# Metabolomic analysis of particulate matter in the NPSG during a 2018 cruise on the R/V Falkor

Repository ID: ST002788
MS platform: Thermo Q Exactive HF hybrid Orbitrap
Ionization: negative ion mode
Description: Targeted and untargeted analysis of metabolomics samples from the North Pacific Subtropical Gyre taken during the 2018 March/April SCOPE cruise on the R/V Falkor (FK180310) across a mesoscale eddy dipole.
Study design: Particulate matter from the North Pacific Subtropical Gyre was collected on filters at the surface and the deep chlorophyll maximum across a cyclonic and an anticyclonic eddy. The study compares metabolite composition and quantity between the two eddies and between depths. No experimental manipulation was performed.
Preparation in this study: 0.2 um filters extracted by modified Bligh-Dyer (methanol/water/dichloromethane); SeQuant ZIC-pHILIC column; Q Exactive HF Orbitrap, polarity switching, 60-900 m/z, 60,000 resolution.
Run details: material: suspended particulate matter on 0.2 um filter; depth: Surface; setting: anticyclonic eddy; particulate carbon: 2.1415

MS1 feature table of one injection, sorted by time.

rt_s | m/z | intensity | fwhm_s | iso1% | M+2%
1201 | 146.071 | 1.9e5 | 8 | - | -
1201 | 89.013 | 1.7e5 | 14 | - | -
1201 | 162.425 | 1.3e5 | 12 | - | -
1204 | 101.988 | 3.5e5 | 16 | - | -
1205 | 390.372 | 6.5e5 | 27 | 79 | -
1205 | 833.727 | 3.0e5 | 12 | - | -
1205 | 246.898 | 3.8e5 | 42 | - | -
1205 | 74.961 | 2.9e5 | 23 | - | -
1205 | 525.832 | 2.1e5 | 29 | - | -
1205 | 486.855 | 1.4e5 | 6 | - | -
1206 | 93.033 | 2.4e5 | 41 | - | -
1206 | 557.816 | 2.4e5 | 26 | - | -
1206 | 61.010 | 2.0e5 | 21 | - | -
1207 | 496.337 | 6.1e5 | 60 | - | -
1207 | 61.017 | 5.4e5 | 20 | - | -
1207 | 284.408 | 4.0e5 | 50 | - | -
1207 | 177.946 | 2.2e5 | 19 | - | -
1207 | 761.249 | 1.9e5 | 12 | - | -
1207 | 237.932 | 1.8e5 | 16 | - | -
1207 | 75.993 | 1.5e5 | 8 | - | -
1208 | 304.902 | 5.3e5 | 19 | - | -
1208 | 622.297 | 4.0e5 | 20 | - | -
1208 | 60.947 | 3.5e5 | 59 | - | -
1208 | 61.027 | 3.5e5 | 35 | - | -
1208 | 61.036 | 2.9e5 | 32 | - | -
1208 | 315.902 | 1.4e5 | 9 | - | -
1209 | 186.078 | 3.2e5 | 4 | - | -
1209 | 137.035 | 3.0e5 | 20 | - | -
1209 | 99.019 | 2.7e5 | 15 | - | -
1209 | 842.723 | 2.5e5 | 14 | - | -
1209 | 135.055 | 2.3e5 | 11 | - | -
1209 | 711.432 | 2.3e5 | 6 | - | -
1209 | 485.855 | 2.0e5 | 18 | - | -
1209 | 198.078 | 1.9e5 | 7 | - | -
1209 | 108.038 | 1.5e5 | 8 | - | -
1209 | 101.035 | 1.5e5 | 12 | - | -
1209 | 261.918 | 1.3e5 | 5 | - | -
1210 | 60.967 | 6.0e5 | 5 | - | -
1210 | 94.029 | 1.6e5 | 14 | - | -
1212 | 629.784 | 2.8e5 | 12 | - | -
1212 | 323.899 | 2.6e5 | 40 | - | -
1212 | 273.925 | 2.0e5 | 12 | - | -
1212 | 101.060 | 1.7e5 | 12 | - | -
1213 | 161.046 | 3.1e5 | 20 | - | -
1213 | 648.118 | 2.8e5 | 20 | - | -
1214 | 376.881 | 5.9e5 | 29 | - | -
1214 | 676.111 | 2.5e5 | 6 | - | -
1214 | 124.051 | 6.4e5 | 9 | - | -
1214 | 86.024 | 6.3e5 | 4 | - | -
1214 | 81.045 | 6.3e5 | 4 | - | -
1214 | 108.019 | 5.4e5 | 9 | - | -
1214 | 97.040 | 5.2e5 | 9 | - | -
1214 | 110.035 | 5.1e5 | 9 | - | -
1214 | 111.055 | 4.8e5 | 8 | - | -
1214 | 149.046 | 4.0e5 | 13 | - | -
1214 | 251.421 | 3.2e5 | 9 | - | -
1214 | 146.035 | 3.0e5 | 37 | - | -
1214 | 114.019 | 2.9e5 | 36 | - | -
1214 | 138.030 | 2.8e5 | 8 | - | -
1214 | 144.056 | 2.8e5 | 40 | - | -
1214 | 152.046 | 2.7e5 | 53 | - | -
1214 | 139.050 | 2.7e5 | 9 | - | -
1214 | 96.008 | 2.7e5 | 23 | - | -
1214 | 150.030 | 1.9e5 | 13 | - | -
1214 | 191.057 | 1.8e5 | 5 | - | -
1215 | 61.003 | 4.6e5 | 13 | - | -
1215 | 443.853 | 3.9e5 | 45 | - | -
1215 | 769.772 | 2.7e5 | 6 | - | -
1215 | 668.764 | 2.1e5 | 7 | - | -
1215 | 795.405 | 1.8e5 | 14 | - | -
1215 | 186.971 | 1.7e5 | 6 | - | -
1216 | 60.870 | 6.2e5 | 4 | - | -
1217 | 508.851 | 3.4e5 | 25 | - | -
1217 | 202.073 | 2.8e5 | 18 | - | -
1217 | 630.795 | 2.7e5 | 33 | - | -
1217 | 284.899 | 2.3e5 | 7 | - | -
1217 | 216.089 | 2.2e5 | 13 | - | -
1218 | 131.035 | 6.7e5 | 12 | - | -
1218 | 175.062 | 5.0e5 | 13 | - | -
1218 | 107.043 | 4.5e5 | 16 | - | -
1218 | 125.035 | 4.5e5 | 12 | - | -
1218 | 159.067 | 4.1e5 | 12 | - | -
1218 | 187.062 | 3.4e5 | 21 | - | -
1218 | 189.078 | 3.4e5 | 14 | - | -
1218 | 173.046 | 3.1e5 | 19 | - | -
1218 | 123.019 | 2.3e5 | 7 | - | -
1219 | 610.824 | 2.9e5 | 13 | - | -
1219 | 288.896 | 2.7e5 | 34 | - | -
1219 | 716.789 | 2.7e5 | 7 | - | -
1219 | 525.832 | 2.3e5 | 5 | - | -
1219 | 732.429 | 2.3e5 | 10 | - | -
1219 | 173.082 | 2.0e5 | 10 | - | -
1219 | 185.971 | 2.0e5 | 36 | - | -
1220 | 496.836 | 5.2e5 | 41 | - | -
1220 | 692.782 | 2.2e5 | 9 | - | -
1220 | 143.107 | 1.9e5 | 9 | - | -
1221 | 470.838 | 5.8e5 | 63 | - | -
1221 | 564.796 | 2.0e5 | 10 | - | -
1221 | 310.936 | 1.6e5 | 11 | - | -
1222 | 171.067 | 5.3e5 | 19 | - | -
